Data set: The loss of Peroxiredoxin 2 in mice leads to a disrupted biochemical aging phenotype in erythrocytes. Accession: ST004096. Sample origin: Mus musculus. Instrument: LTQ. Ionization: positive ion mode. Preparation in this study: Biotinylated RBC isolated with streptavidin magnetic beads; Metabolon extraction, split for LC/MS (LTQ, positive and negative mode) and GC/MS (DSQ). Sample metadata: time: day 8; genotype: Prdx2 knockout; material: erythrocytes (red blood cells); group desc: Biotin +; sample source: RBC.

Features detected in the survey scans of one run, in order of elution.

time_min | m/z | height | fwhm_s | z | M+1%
1.44 | 233.2 | 1.4e4 | 7 | - | -
1.44 | 247.1 | 1.0e4 | 5 | - | -
1.44 | 148.2 | 3.4e4 | 9 | - | -
1.45 | 268.1 | 1.5e4 | 2 | - | -
1.45 | 228.1 | 9.7e3 | 7 | - | -
1.46 | 104.2 | 1.7e4 | 9 | - | -
1.46 | 235.1 | 1.1e4 | 8 | - | -
1.46 | 146.1 | 1.6e4 | 8 | - | -
1.46 | 128.2 | 1.3e4 | 8 | - | -
1.46 | 122.2 | 1.1e4 | 7 | - | -
1.47 | 172.2 | 1.7e4 | 9 | - | -
1.47 | 200.1 | 1.7e4 | 19 | - | -
1.47 | 158.2 | 1.1e4 | 9 | - | -
1.47 | 120.2 | 1.0e4 | 30 | - | -
1.48 | 121.1 | 4.7e4 | 8 | - | -
1.48 | 251.1 | 1.3e4 | 9 | - | -
1.49 | 366.1 | 1.8e4 | 3 | - | -
1.50 | 267.1 | 1.6e4 | 2 | - | -
1.50 | 296.2 | 1.1e4 | 2 | - | -
1.51 | 315.0 | 2.5e4 | 2 | - | -
1.51 | 368.2 | 1.9e4 | 2 | - | -
1.51 | 363.0 | 1.4e4 | 3 | - | -
1.51 | 284.0 | 1.2e4 | 4 | - | -
1.51 | 275.1 | 1.0e4 | 3 | - | -
1.51 | 371.1 | 1.0e4 | 2 | - | -
1.51 | 266.1 | 3.1e4 | 2 | - | -
1.51 | 321.7 | 2.3e4 | 3 | - | -
1.51 | 380.1 | 1.8e4 | 2 | - | -
1.51 | 222.0 | 1.8e4 | 25 | - | -
1.51 | 535.9 | 1.8e4 | 1 | - | -
1.51 | 283.0 | 1.6e4 | 6 | - | -
1.51 | 401.3 | 1.1e4 | 4 | - | -
1.51 | 458.1 | 1.1e4 | 2 | - | -
1.51 | 333.1 | 9.7e3 | 4 | - | -
1.52 | 157.1 | 3.3e4 | 26 | - | -
1.52 | 241.0 | 3.2e4 | 3 | - | -
1.52 | 248.0 | 1.4e4 | 3 | - | -
1.52 | 320.9 | 1.3e4 | 5 | - | -
1.52 | 237.1 | 1.1e4 | 9 | - | -
1.53 | 262.2 | 3.4e4 | 1 | 1 | 27
1.53 | 285.2 | 1.2e4 | 4 | - | -
1.54 | 208.1 | 1.5e4 | 17 | - | -
1.54 | 329.4 | 1.3e4 | 2 | - | -
1.56 | 394.5 | 5.5e4 | 5 | - | -
1.57 | 122.2 | 1.7e4 | 7 | - | -
1.58 | 209.9 | 5.0e4 | 22 | - | -
1.58 | 188.1 | 1.9e4 | 20 | - | -
1.58 | 410.4 | 1.4e4 | 11 | - | -
1.62 | 226.1 | 2.1e4 | 2 | - | -
1.62 | 206.1 | 1.8e4 | 19 | - | -
1.64 | 323.3 | 7.0e4 | 2 | - | -
1.64 | 645.2 | 2.0e4 | 1 | - | -
1.64 | 336.9 | 4.3e4 | 2 | 1 | 15
1.65 | 187.1 | 5.2e4 | 2 | - | -
1.65 | 165.0 | 2.7e4 | 20 | - | -
1.67 | 352.1 | 1.5e4 | 2 | - | -
1.67 | 100.2 | 7.7e4 | 2 | - | -
1.67 | 409.5 | 1.1e4 | 3 | - | -
1.69 | 144.1 | 1.5e4 | 20 | - | -
1.70 | 411.4 | 2.3e4 | 12 | - | -
1.70 | 134.2 | 3.4e4 | 6 | - | -
1.71 | 117.1 | 2.2e4 | 7 | - | -
1.72 | 121.1 | 5.4e4 | 19 | - | -
1.72 | 128.2 | 1.4e4 | 20 | - | -
1.72 | 461.1 | 1.1e4 | 1 | - | -
1.72 | 209.1 | 2.3e4 | 11 | - | -
1.72 | 243.2 | 1.4e4 | 3 | - | -
1.72 | 230.1 | 1.1e4 | 12 | - | -
1.73 | 240.1 | 2.2e4 | 2 | - | -
1.73 | 422.1 | 2.0e4 | 2 | - | -
1.75 | 155.1 | 2.2e4 | 66 | - | -
1.75 | 391.0 | 1.6e4 | 14 | - | -
1.75 | 411.4 | 2.6e4 | 3 | - | -
1.75 | 409.3 | 9.6e3 | 10 | - | -
1.77 | 228.1 | 1.2e4 | 16 | - | -
1.80 | 375.7 | 2.1e4 | 2 | 1 | 20
1.80 | 191.1 | 2.0e4 | 3 | - | -
1.80 | 329.3 | 1.0e4 | 4 | - | -
1.81 | 201.0 | 2.3e4 | 20 | - | -
1.82 | 105.1 | 2.8e4 | 3 | - | -
1.82 | 251.1 | 1.4e4 | 19 | - | -
1.82 | 219.1 | 1.1e4 | 20 | - | -
1.83 | 185.1 | 6.6e4 | 3 | - | -
1.84 | 302.2 | 2.9e4 | 3 | 1 | 19
1.86 | 234.0 | 5.9e4 | 5 | - | -
1.86 | 368.1 | 3.8e4 | 2 | 1 | 37
1.86 | 243.4 | 3.0e4 | 2 | - | -
1.86 | 446.1 | 3.0e4 | 2 | 1 | 24
1.86 | 263.2 | 2.2e4 | 2 | - | -
1.86 | 280.1 | 1.7e4 | 3 | - | -
1.86 | 287.0 | 1.5e4 | 2 | - | -
1.86 | 154.2 | 1.4e4 | 17 | - | -
1.86 | 801.1 | 1.0e4 | 3 | - | -
1.86 | 336.2 | 1.8e4 | 2 | - | -
1.86 | 305.1 | 1.7e4 | 2 | - | -
1.86 | 378.0 | 1.3e4 | 2 | - | -
1.86 | 309.0 | 1.2e4 | 3 | - | -
1.87 | 566.7 | 1.6e4 | 3 | - | -
1.87 | 303.6 | 1.1e4 | 3 | - | -
1.87 | 297.1 | 1.0e4 | 5 | - | -
